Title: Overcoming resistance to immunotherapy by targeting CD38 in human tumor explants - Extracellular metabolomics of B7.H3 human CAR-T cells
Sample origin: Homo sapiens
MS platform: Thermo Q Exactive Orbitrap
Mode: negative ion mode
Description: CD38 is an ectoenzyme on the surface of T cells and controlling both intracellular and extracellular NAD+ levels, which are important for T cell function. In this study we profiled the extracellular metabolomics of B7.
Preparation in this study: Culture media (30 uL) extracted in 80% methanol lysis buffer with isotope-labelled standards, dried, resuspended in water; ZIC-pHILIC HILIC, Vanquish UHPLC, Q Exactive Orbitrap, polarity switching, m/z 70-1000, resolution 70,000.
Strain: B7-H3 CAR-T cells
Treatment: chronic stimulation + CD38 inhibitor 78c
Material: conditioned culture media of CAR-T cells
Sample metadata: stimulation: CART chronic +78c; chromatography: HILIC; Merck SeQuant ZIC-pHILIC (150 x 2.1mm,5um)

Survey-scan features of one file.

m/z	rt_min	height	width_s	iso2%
164.836	8.64	6.8e5	17	-
263.040	8.64	5.9e5	8	-
245.029	8.64	5.7e5	8	-
449.028	8.64	5.1e5	5	-
307.083	8.64	4.9e5	5	-
150.886	8.64	4.4e5	6	-
194.996	8.64	3.7e5	14	-
136.877	8.64	3.1e5	9	-
213.051	8.66	7.7e5	9	-
200.020	8.66	7.5e5	8	-
538.125	8.66	5.6e5	7	-
134.865	8.66	4.7e5	30	-
247.040	8.66	4.7e5	8	-
249.061	8.66	3.3e5	9	-
318.010	8.68	2.0e6	11	-
262.056	8.68	1.6e6	9	-
275.053	8.68	1.6e6	19	-
279.072	8.68	1.3e6	9	-
471.078	8.68	1.1e6	6	-
190.072	8.68	6.5e5	14	-
247.009	8.68	5.7e5	8	-
220.053	8.68	5.1e5	8	-
554.158	8.68	5.1e5	10	-
230.066	8.68	4.6e5	14	-
126.019	8.68	4.2e5	7	-
161.842	8.68	4.1e5	9	-
275.088	8.68	4.0e5	9	-
402.085	8.68	4.0e5	6	-
257.030	8.68	3.9e5	5	-
369.084	8.68	3.7e5	5	-
198.040	8.68	3.0e5	7	-
245.077	8.70	2.5e6	9	-
261.072	8.70	1.8e6	11	-
282.033	8.70	9.9e5	10	-
217.082	8.70	8.3e5	11	-
317.062	8.70	7.7e5	8	-
227.067	8.70	6.7e5	6	-
130.889	8.70	6.1e5	10	-
405.079	8.70	6.0e5	10	-
404.084	8.70	5.0e5	15	-
215.009	8.70	5.0e5	7	-
203.103	8.70	4.8e5	13	-
284.124	8.70	4.0e5	9	-
508.056	8.70	3.5e5	10	-
112.999	8.72	1.4e6	11	-
228.064	8.72	1.1e6	15	-
309.045	8.72	9.4e5	8	-
248.077	8.72	5.9e5	15	-
292.103	8.72	5.8e5	10	-
378.084	8.72	5.3e5	8	-
202.072	8.72	4.3e5	7	-
230.061	8.72	3.7e5	6	-
395.096	8.72	3.6e5	7	-
506.058	8.72	3.6e5	10	-
172.958	8.72	3.4e5	8	-
100.040	8.72	3.0e5	9	-
326.064	8.74	2.1e6	11	-
189.051	8.74	1.9e6	14	-
320.062	8.74	1.0e6	13	-
91.028	8.74	6.5e5	11	-
162.049	8.74	5.7e5	10	-
144.996	8.74	5.6e5	9	-
138.019	8.74	5.2e5	16	-
153.019	8.74	3.4e5	9	-
470.082	8.74	3.3e5	8	-
361.007	8.76	1.1e6	21	-
210.040	8.76	4.6e5	10	-
332.067	8.77	1.7e6	7	-
285.025	8.77	1.6e6	13	-
222.991	8.77	1.2e6	8	-
234.061	8.77	1.1e6	17	-
145.023	8.77	1.0e6	7	-
291.035	8.77	9.2e5	9	-
144.968	8.77	8.8e5	9	-
144.994	8.77	7.7e5	7	-
162.842	8.77	6.9e5	8	-
328.060	8.77	6.9e5	18	-
330.051	8.77	6.4e5	15	-
273.072	8.77	6.3e5	14	-
232.924	8.77	4.1e5	6	-
157.008	8.77	3.4e5	6	-
88.004	8.79	2.4e6	22	-
174.045	8.79	1.9e6	11	-
160.025	8.79	1.3e6	19	-
233.043	8.79	1.1e6	18	-
116.035	8.79	1.0e6	24	-
210.932	8.79	9.4e5	9	-
156.030	8.79	6.9e5	15	-
108.902	8.79	5.9e5	31	-
157.014	8.79	4.6e5	11	-
349.058	8.79	4.4e5	14	-
196.985	8.81	2.8e6	10	-
158.082	8.81	2.5e6	17	-
208.934	8.81	1.6e6	15	-
176.042	8.81	1.6e6	7	-
178.051	8.81	1.6e6	17	-
215.115	8.81	1.5e6	25	-
198.982	8.81	8.9e5	14	-
128.040	8.83	1.5e6	14	-
128.039	8.83	1.2e6	17	-
178.975	8.83	7.2e5	6	-
112.988	8.83	5.6e5	10	-
217.020	8.85	2.9e6	11	-
187.024	8.85	1.8e6	10	-
214.049	8.85	1.6e6	23	-
237.061	8.85	1.3e6	10	-
293.051	8.85	1.2e6	39	-
155.059	8.85	1.0e6	11	-
128.031	8.85	1.0e6	10	-
145.062	8.85	8.7e5	8	-
363.037	8.85	8.6e5	10	-
259.039	8.85	6.3e5	9	-
214.012	8.85	6.0e5	10	-
126.998	8.85	5.2e5	15	-
103.999	8.85	4.8e5	10	-
857.350	8.85	4.6e5	9	-
94.925	8.87	2.1e6	31	-
192.066	8.87	1.9e6	16	-
291.071	8.87	1.6e6	9	-
280.049	8.87	1.1e6	11	-
142.051	8.87	9.9e5	37	-
241.029	8.87	9.2e5	16	-
246.061	8.87	7.3e5	17	-
173.045	8.87	6.5e5	8	-
137.035	8.87	6.5e5	14	-
217.113	8.87	6.1e5	16	-
371.083	8.87	5.9e5	9	-
383.046	8.87	5.3e5	6	-
439.148	8.89	2.1e6	11	-
275.040	8.89	1.8e6	14	-
154.998	8.89	1.5e6	22	-
151.026	8.89	1.3e6	22	-
534.217	8.89	1.1e6	8	-
334.125	8.89	1.0e6	9	-
391.032	8.89	1.0e6	8	-
74.025	8.89	9.3e5	8	-
216.944	8.89	8.6e5	14	-
183.006	8.89	8.6e5	11	-
217.117	8.89	7.1e5	14	-
245.029	8.89	6.7e5	7	-
294.069	8.91	2.3e6	13	-
123.061	8.91	1.9e6	8	-
72.943	8.91	1.8e6	13	-
263.096	8.91	1.4e6	15	-
208.985	8.91	9.8e5	7	-
237.124	8.91	9.6e5	18	-
247.045	8.91	9.4e5	23	-
155.035	8.91	8.9e5	25	-
112.015	8.91	8.1e5	18	-
306.099	8.91	7.5e5	7	-
102.019	8.91	6.4e5	22	-
166.009	8.93	1.8e6	15	-
801.834	8.93	1.6e6	11	-
212.020	8.93	1.3e6	14	-
110.072	8.93	1.1e6	8	-
166.038	8.93	1.1e6	9	-
218.039	8.93	9.8e5	16	-
84.951	8.93	8.1e5	13	-
190.039	8.93	7.6e5	8	-
139.051	8.93	7.4e5	15	-
160.061	8.93	7.0e5	22	-
170.045	8.93	5.3e5	21	-
127.997	8.93	4.4e5	15	-
129.055	8.95	2.1e6	27	-
403.081	8.95	1.9e6	23	-
391.087	8.95	1.9e6	9	-
168.024	8.95	1.7e6	7	-
176.056	8.95	1.5e6	10	-
215.055	8.95	1.5e6	23	-
194.049	8.95	1.4e6	9	-
70.946	8.95	1.2e6	8	-
316.026	8.95	1.2e6	11	-
125.001	8.95	1.1e6	21	-
351.121	8.95	8.3e5	15	-
129.032	8.95	6.8e5	18	-
215.003	8.95	6.8e5	11	-
179.019	8.95	6.0e5	15	-
304.066	8.95	4.0e5	5	-
228.993	8.97	2.1e6	13	-
305.051	8.97	1.4e6	31	-
162.077	8.97	9.6e5	10	-
165.062	8.97	7.4e5	11	-
130.957	8.97	6.6e5	17	-
291.083	8.97	6.1e5	15	-
271.070	8.97	5.2e5	8	-
110.899	8.97	4.6e5	24	-
91.740	8.97	4.6e5	22	-
82.954	8.98	2.0e6	16	-
343.041	8.98	9.4e5	15	-
144.066	8.98	7.6e5	25	-
165.016	8.98	7.3e5	15	-
318.010	8.98	6.0e5	11	-
158.046	8.98	5.6e5	27	-
364.056	9.00	1.3e6	9	-
309.062	9.00	1.1e6	10	-
337.105	9.00	9.4e5	7	-
307.114	9.02	2.8e6	13	-
155.011	9.02	1.2e6	27	-
159.030	9.02	9.2e5	40	-
387.059	9.02	8.8e5	9	-
